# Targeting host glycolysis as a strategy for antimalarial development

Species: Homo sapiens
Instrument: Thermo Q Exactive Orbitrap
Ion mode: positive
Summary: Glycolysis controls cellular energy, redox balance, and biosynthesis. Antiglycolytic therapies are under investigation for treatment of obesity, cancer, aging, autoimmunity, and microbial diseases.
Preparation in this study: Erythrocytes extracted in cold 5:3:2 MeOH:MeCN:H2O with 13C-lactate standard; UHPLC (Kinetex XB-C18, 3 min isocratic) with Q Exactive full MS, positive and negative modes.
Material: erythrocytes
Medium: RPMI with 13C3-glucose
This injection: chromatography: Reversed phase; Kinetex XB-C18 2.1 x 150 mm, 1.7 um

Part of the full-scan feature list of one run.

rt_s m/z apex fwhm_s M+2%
71 371.159 1.5e6 2 -
71 819.204 1.5e6 3 -
71 76.040 1.4e6 4 -
71 543.150 1.4e6 3 -
71 184.094 1.3e6 3 -
71 280.092 1.3e6 3 -
71 200.068 9.7e5 3 -
71 171.017 3.9e5 3 -
71 163.978 3.8e5 3 -
71 158.092 3.4e5 3 -
71 290.024 3.1e5 3 -
71 118.087 1.7e8 3 -
71 206.063 6.3e7 3 -
71 156.042 6.1e7 3 -
71 203.053 5.6e7 3 -
71 140.068 4.1e7 3 -
71 147.076 3.6e7 3 -
71 130.050 2.5e7 3 -
71 222.037 2.3e7 3 -
71 219.027 2.0e7 3 7
71 129.066 1.5e7 3 -
71 90.056 8.7e6 3 -
71 74.061 7.8e6 3 -
71 114.067 5.4e6 3 -
71 120.066 3.8e6 3 -
71 133.061 2.9e6 4 -
71 106.050 2.5e6 5 -
71 160.097 2.5e6 3 -
71 176.103 2.4e6 3 -
71 136.048 2.3e6 3 -
71 242.642 2.2e6 3 -
71 159.076 2.2e6 3 -
71 230.114 1.6e6 2 -
71 224.035 1.6e6 3 -
71 258.110 1.4e6 3 -
71 113.108 1.3e6 3 -
71 151.048 8.8e5 3 -
71 101.072 8.0e5 4 -
71 155.043 6.2e5 3 -
71 184.073 5.5e5 5 -
72 132.077 4.0e8 3 -
72 116.071 6.1e7 3 -
72 146.118 1.6e7 3 -
72 170.033 8.4e6 3 -
72 123.056 4.5e6 2 -
72 133.074 4.3e6 3 -
72 138.055 3.9e6 2 -
72 70.066 3.8e6 3 -
72 154.059 3.0e6 3 -
72 244.079 2.5e6 3 -
72 260.053 2.3e6 3 -
72 104.071 1.3e6 3 -
72 184.090 1.0e6 3 -
72 279.047 7.8e5 3 -
72 152.022 6.7e5 3 -
72 191.103 4.8e5 3 -
72 176.128 3.5e5 3 -
72 204.123 2.8e7 3 -
72 160.133 1.2e7 3 -
72 144.102 1.1e7 3 -
72 182.058 7.3e6 2 -
72 192.160 5.0e6 3 -
72 370.175 2.0e6 3 -
72 186.113 2.0e6 3 -
72 101.000 1.7e6 4 -
72 214.141 1.3e6 3 -
72 339.319 1.2e6 4 -
72 188.128 1.0e6 3 -
72 461.013 8.2e5 2 -
72 461.263 6.8e5 2 -
72 175.108 6.7e5 3 -
72 332.323 5.8e5 2 -
73 132.102 1.6e8 2 -
73 86.097 4.6e7 2 -
73 123.056 3.2e7 2 -
73 116.977 3.2e7 4 8
73 179.017 2.4e7 4 9
73 366.179 1.9e7 3 -
73 182.081 1.8e7 2 -
73 150.058 1.8e7 2 -
73 144.988 1.5e7 2 -
73 103.000 1.3e7 4 -
73 241.155 1.3e7 2 -
73 230.096 1.2e7 2 -
73 366.012 1.1e7 3 -
73 72.082 9.4e6 2 -
73 439.012 8.7e6 4 -
73 229.155 7.9e6 2 -
73 136.076 7.1e6 2 -
73 102.007 6.9e6 4 -
73 137.046 6.6e6 2 -
73 218.139 6.1e6 2 -
73 375.224 5.5e6 2 -
73 249.243 5.2e6 3 -
73 439.614 4.8e6 3 -
73 153.139 4.3e6 2 -
73 165.055 3.8e6 2 -
73 406.128 3.8e6 2 -
73 134.027 3.7e6 2 -
73 210.116 3.5e6 2 -
73 133.032 3.5e6 2 -
73 366.680 3.4e6 2 -
73 319.505 3.2e6 2 -
73 857.571 3.2e6 2 -
73 779.610 3.2e6 2 -
73 249.494 3.1e6 2 -
73 405.877 2.8e6 3 -
73 779.518 2.7e6 3 -
73 714.476 2.6e6 2 -
73 468.195 2.6e6 2 -
73 779.427 2.5e6 2 -
73 142.030 2.5e6 3 -
73 102.003 2.4e6 5 -
73 371.843 2.4e6 2 -
73 268.052 2.3e6 2 -
73 779.337 2.1e6 2 -
73 262.128 2.0e6 2 -
73 379.181 1.9e6 3 -
73 857.270 1.9e6 2 -
73 104.053 1.9e6 2 -
73 857.370 1.7e6 2 -
73 186.106 1.7e6 2 -
73 285.610 1.7e6 2 -
73 101.007 1.6e6 3 -
73 857.168 1.4e6 4 -
73 779.792 1.4e6 3 -
73 205.119 1.4e6 2 -
73 379.348 1.4e6 2 -
73 147.044 1.4e6 2 -
73 325.104 1.2e6 2 -
73 300.087 1.1e6 2 -
73 246.091 1.1e6 2 -
73 464.767 1.1e6 2 -
73 215.139 1.1e6 2 -
73 659.747 1.1e6 2 -
73 174.149 9.9e5 2 -
73 549.016 9.7e5 2 -
73 219.134 8.6e5 2 -
73 411.386 8.5e5 2 -
73 189.124 8.4e5 3 -
73 406.629 7.6e5 2 -
73 300.278 6.9e5 2 -
73 291.471 6.8e5 2 -
73 368.590 6.7e5 2 -
73 368.339 5.3e5 3 -
73 247.129 4.5e5 3 -
73 180.017 2.6e5 5 -
74 79.022 3.2e9 4 -
74 414.215 2.4e7 4 7
74 366.346 1.4e7 3 -
74 439.213 1.1e7 3 -
74 376.259 1.0e7 4 -
74 439.414 8.0e6 3 -
74 398.241 6.8e6 4 -
74 166.086 6.0e6 3 -
74 789.467 5.6e6 3 18
74 120.081 5.2e6 3 -
74 714.726 2.5e6 3 -
74 779.701 2.4e6 3 -
74 439.815 2.3e6 2 -
74 714.643 2.1e6 3 -
74 714.559 2.1e6 2 -
74 857.471 1.9e6 2 -
74 372.094 1.8e6 2 -
74 213.142 1.5e6 4 -
74 548.765 1.5e6 2 -
74 363.837 1.2e6 3 -
74 225.010 1.2e6 9 -
74 129.013 1.1e6 9 -
74 714.976 9.1e5 4 -
74 261.110 9.1e5 5 -
74 614.357 8.9e5 3 -
74 158.035 3.5e6 18 -
74 393.286 2.8e6 5 -
74 773.494 1.8e6 3 -
74 138.018 1.2e6 9 -
74 779.883 1.2e6 2 -
74 437.252 2.4e5 7 -
75 134.045 2.8e7 2 -
75 88.040 3.1e6 7 -
75 102.055 1.6e6 11 -
75 223.972 5.3e5 2 -
75 137.503 4.6e5 4 -
76 157.035 2.0e8 16 9
76 148.060 2.7e7 7 -
76 79.019 2.3e7 4 -
76 188.071 7.6e6 7 -
76 205.097 4.8e6 6 -
76 116.035 2.3e6 7 -
76 473.119 1.7e6 7 -
76 386.159 1.6e6 6 -
76 74.025 1.1e6 7 -
76 209.957 8.1e5 4 -
76 193.983 7.2e5 4 -
76 212.059 5.8e5 3 -
76 372.143 5.6e5 4 -
76 443.195 5.4e5 4 -
76 511.075 5.3e5 5 -
76 231.170 5.1e5 3 -
76 252.107 4.6e5 2 -
